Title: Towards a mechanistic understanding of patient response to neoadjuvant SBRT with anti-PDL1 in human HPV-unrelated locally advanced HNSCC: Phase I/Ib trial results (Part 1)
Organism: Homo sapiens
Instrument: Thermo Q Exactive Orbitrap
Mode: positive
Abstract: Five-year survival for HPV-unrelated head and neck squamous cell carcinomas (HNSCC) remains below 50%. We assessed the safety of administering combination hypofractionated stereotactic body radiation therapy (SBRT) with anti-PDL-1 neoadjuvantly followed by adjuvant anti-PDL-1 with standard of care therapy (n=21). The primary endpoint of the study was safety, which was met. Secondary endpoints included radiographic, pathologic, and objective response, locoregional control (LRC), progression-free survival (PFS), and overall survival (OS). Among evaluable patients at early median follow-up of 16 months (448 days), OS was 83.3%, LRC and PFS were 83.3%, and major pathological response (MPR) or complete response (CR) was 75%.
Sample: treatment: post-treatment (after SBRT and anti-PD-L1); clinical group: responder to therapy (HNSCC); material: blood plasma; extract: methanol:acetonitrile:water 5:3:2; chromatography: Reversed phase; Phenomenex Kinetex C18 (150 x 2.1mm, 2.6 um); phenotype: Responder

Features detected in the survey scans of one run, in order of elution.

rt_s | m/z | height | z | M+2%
222 | 131.053 | 1.6e4 | - | -
222 | 88.076 | 1.3e5 | - | -
222 | 117.022 | 6.5e4 | - | -
223 | 117.030 | 1.0e5 | - | -
223 | 131.045 | 6.5e4 | - | -
223 | 130.086 | 4.3e4 | - | -
223 | 156.113 | 3.1e4 | - | -
223 | 151.087 | 1.8e4 | - | -
223 | 702.212 | 9.5e4 | 1 | 46
223 | 446.120 | 4.9e4 | - | -
223 | 110.522 | 2.7e4 | - | -
223 | 554.175 | 2.3e4 | - | -
223 | 256.263 | 2.0e4 | - | -
223 | 170.096 | 1.5e4 | - | -
223 | 271.226 | 3.0e4 | - | -
223 | 368.425 | 2.9e4 | - | -
223 | 86.024 | 2.3e4 | - | -
223 | 158.154 | 2.2e4 | - | -
223 | 199.180 | 1.9e4 | - | -
223 | 127.123 | 1.2e4 | - | -
224 | 299.258 | 2.3e4 | - | -
224 | 136.070 | 2.1e4 | - | -
224 | 281.247 | 2.0e4 | - | -
225 | 338.341 | 5.8e4 | - | -
225 | 840.525 | 2.6e4 | 1 | -
225 | 130.098 | 2.0e4 | - | -
227 | 226.951 | 2.3e5 | - | -
227 | 80.949 | 2.0e5 | - | -
227 | 158.964 | 1.5e5 | - | -
227 | 216.923 | 1.1e5 | - | -
227 | 82.946 | 7.3e4 | - | -
227 | 132.003 | 5.4e4 | - | -
227 | 135.003 | 2.6e4 | - | -
227 | 876.569 | 1.9e4 | - | -
227 | 804.550 | 1.4e5 | 1 | -
227 | 146.118 | 1.1e5 | - | -
227 | 122.097 | 7.4e4 | - | -
227 | 389.973 | 6.6e4 | - | -
227 | 770.566 | 3.5e4 | 1 | -
227 | 194.118 | 3.3e4 | - | -
227 | 797.587 | 2.5e4 | - | -
227 | 130.159 | 2.7e5 | - | -
227 | 88.113 | 1.8e5 | - | -
227 | 103.956 | 1.6e5 | - | -
227 | 82.023 | 1.5e5 | - | -
227 | 185.023 | 1.5e5 | - | -
227 | 192.062 | 1.2e5 | - | -
227 | 115.557 | 1.2e5 | - | -
227 | 225.139 | 1.1e5 | - | -
227 | 173.067 | 1.0e5 | - | -
227 | 227.154 | 8.0e4 | - | -
227 | 94.544 | 7.8e4 | - | -
227 | 105.954 | 7.0e4 | - | -
227 | 100.113 | 6.8e4 | - | -
227 | 95.546 | 6.5e4 | - | -
227 | 169.046 | 6.3e4 | - | -
227 | 109.042 | 5.8e4 | - | -
227 | 194.154 | 5.6e4 | - | -
227 | 217.104 | 5.0e4 | - | -
227 | 272.973 | 4.1e4 | - | -
227 | 798.539 | 3.7e4 | - | -
227 | 768.552 | 3.7e4 | 1 | -
227 | 153.139 | 3.7e4 | - | -
227 | 136.112 | 3.6e4 | - | -
227 | 830.565 | 3.5e4 | - | -
227 | 824.555 | 2.7e4 | - | -
227 | 363.997 | 2.1e4 | - | -
228 | 124.544 | 2.2e5 | - | -
228 | 143.060 | 7.3e4 | - | -
228 | 410.762 | 2.4e5 | 2 | -
228 | 224.988 | 2.3e5 | - | -
228 | 398.762 | 2.0e5 | 2 | -
228 | 102.533 | 1.9e5 | - | -
228 | 354.932 | 1.9e5 | - | -
228 | 221.994 | 1.6e5 | - | -
228 | 182.962 | 1.5e5 | - | -
228 | 182.033 | 8.0e4 | - | -
228 | 207.501 | 6.2e4 | - | -
228 | 412.777 | 2.8e5 | - | -
228 | 150.996 | 2.5e5 | - | -
228 | 546.355 | 2.5e5 | - | -
228 | 237.020 | 2.4e5 | - | -
228 | 756.553 | 2.3e5 | 1 | -
228 | 111.541 | 2.2e5 | - | -
228 | 203.066 | 2.1e5 | - | -
228 | 124.957 | 2.0e5 | - | -
228 | 301.168 | 2.0e5 | - | -
228 | 342.278 | 1.9e5 | - | -
228 | 542.321 | 1.7e5 | - | -
228 | 191.014 | 1.4e5 | - | -
228 | 302.176 | 1.4e5 | - | -
228 | 785.651 | 1.3e5 | - | -
228 | 192.022 | 1.2e5 | - | -
228 | 110.009 | 1.2e5 | - | -
228 | 650.439 | 1.1e5 | - | -
228 | 518.322 | 1.1e5 | - | -
228 | 103.032 | 1.1e5 | - | -
228 | 329.270 | 1.1e5 | - | -
228 | 131.022 | 1.0e5 | - | -
228 | 766.573 | 1.0e5 | - | -
228 | 480.309 | 9.7e4 | - | -
228 | 800.615 | 9.6e4 | - | -
228 | 150.988 | 9.5e4 | - | -
228 | 198.011 | 8.9e4 | - | -
228 | 271.658 | 8.6e4 | - | -
228 | 336.278 | 8.6e4 | - | -
228 | 232.027 | 8.6e4 | - | -
228 | 438.298 | 8.5e4 | - | -
228 | 498.345 | 7.9e4 | - | -
228 | 169.002 | 7.7e4 | - | -
228 | 133.097 | 6.9e4 | - | -
228 | 420.283 | 6.5e4 | - | -
228 | 131.053 | 4.4e4 | - | -
229 | 814.687 | 7.0e4 | - | -
229 | 207.017 | 6.3e4 | - | -
229 | 343.286 | 2.6e5 | 2 | -
229 | 137.037 | 1.4e5 | - | -
229 | 87.510 | 1.3e5 | - | -
229 | 125.000 | 1.0e5 | - | -
229 | 812.669 | 1.0e5 | - | -
229 | 108.525 | 8.0e4 | - | -
229 | 240.232 | 7.8e4 | - | -
230 | 689.558 | 1.6e5 | 1 | -
230 | 181.014 | 1.3e5 | - | -
230 | 811.668 | 1.1e5 | - | -
230 | 789.616 | 9.4e4 | - | -
230 | 759.635 | 8.4e4 | - | -
230 | 675.543 | 2.9e5 | 1 | -
230 | 139.988 | 2.2e5 | - | -
230 | 729.590 | 1.7e5 | 1 | -
230 | 185.056 | 1.5e5 | - | -
230 | 211.513 | 1.4e5 | - | -
230 | 813.682 | 1.4e5 | - | -
230 | 90.508 | 1.3e5 | - | -
230 | 196.993 | 1.3e5 | - | -
230 | 352.224 | 1.2e5 | - | -
230 | 108.523 | 1.2e5 | - | -
230 | 133.993 | 1.1e5 | - | -
230 | 449.995 | 1.1e5 | - | -
230 | 111.519 | 1.1e5 | - | -
230 | 111.522 | 1.0e5 | - | -
230 | 131.024 | 9.8e4 | - | -
230 | 202.509 | 8.7e4 | - | -
230 | 548.371 | 8.6e4 | - | -
230 | 464.084 | 8.1e4 | - | -
230 | 343.046 | 8.1e4 | - | -
230 | 502.292 | 8.0e4 | - | -
230 | 380.256 | 7.3e4 | - | -
230 | 342.779 | 7.2e4 | - | -
230 | 113.017 | 7.1e4 | - | -
230 | 132.035 | 7.1e4 | - | -
230 | 447.994 | 7.0e4 | - | -
230 | 705.582 | 6.6e4 | - | -
230 | 547.358 | 6.1e4 | - | -
230 | 303.023 | 5.9e4 | - | -
230 | 70.013 | 5.6e4 | - | -
230 | 129.525 | 9.7e4 | - | -
230 | 508.376 | 7.3e4 | - | -
230 | 108.962 | 6.5e4 | - | -
230 | 466.009 | 6.3e4 | - | -
231 | 109.023 | 1.4e5 | - | -
231 | 132.531 | 2.2e5 | - | -
231 | 168.999 | 2.0e5 | - | -
231 | 125.530 | 1.9e5 | - | -
231 | 89.507 | 1.8e5 | - | -
231 | 110.522 | 1.4e5 | - | -
231 | 75.101 | 1.1e5 | - | -
231 | 184.985 | 9.9e4 | - | -
231 | 103.059 | 9.3e4 | - | -
231 | 377.045 | 6.4e4 | - | -
231 | 338.017 | 6.1e4 | - | -
231 | 225.987 | 6.1e4 | - | -
231 | 810.594 | 5.5e4 | - | -
232 | 370.023 | 7.8e4 | - | -
232 | 335.019 | 5.8e4 | - | -
232 | 85.048 | 3.9e4 | - | -
232 | 482.324 | 2.9e5 | 1 | -
232 | 568.339 | 1.9e5 | 1 | -
232 | 199.069 | 1.1e5 | - | -
232 | 166.004 | 8.4e4 | - | -
232 | 140.070 | 7.0e4 | - | -
232 | 376.045 | 5.8e4 | - | -
232 | 87.092 | 5.0e4 | - | -
232 | 537.149 | 4.7e4 | - | -
232 | 676.047 | 4.5e4 | - | -
233 | 165.983 | 2.7e5 | - | -
233 | 98.985 | 2.6e5 | - | -
233 | 156.991 | 1.8e5 | - | -
233 | 140.011 | 1.7e5 | - | -
233 | 119.014 | 1.4e5 | - | -
233 | 369.025 | 9.6e4 | - | -
233 | 141.983 | 8.7e4 | - | -
233 | 158.986 | 8.6e4 | - | -
233 | 224.992 | 8.3e4 | - | -
233 | 101.035 | 7.0e4 | - | -
233 | 239.118 | 5.8e4 | - | -
233 | 153.033 | 4.8e4 | - | -
233 | 125.082 | 4.8e4 | - | -
233 | 393.002 | 4.6e4 | - | -
233 | 297.243 | 3.9e4 | - | -
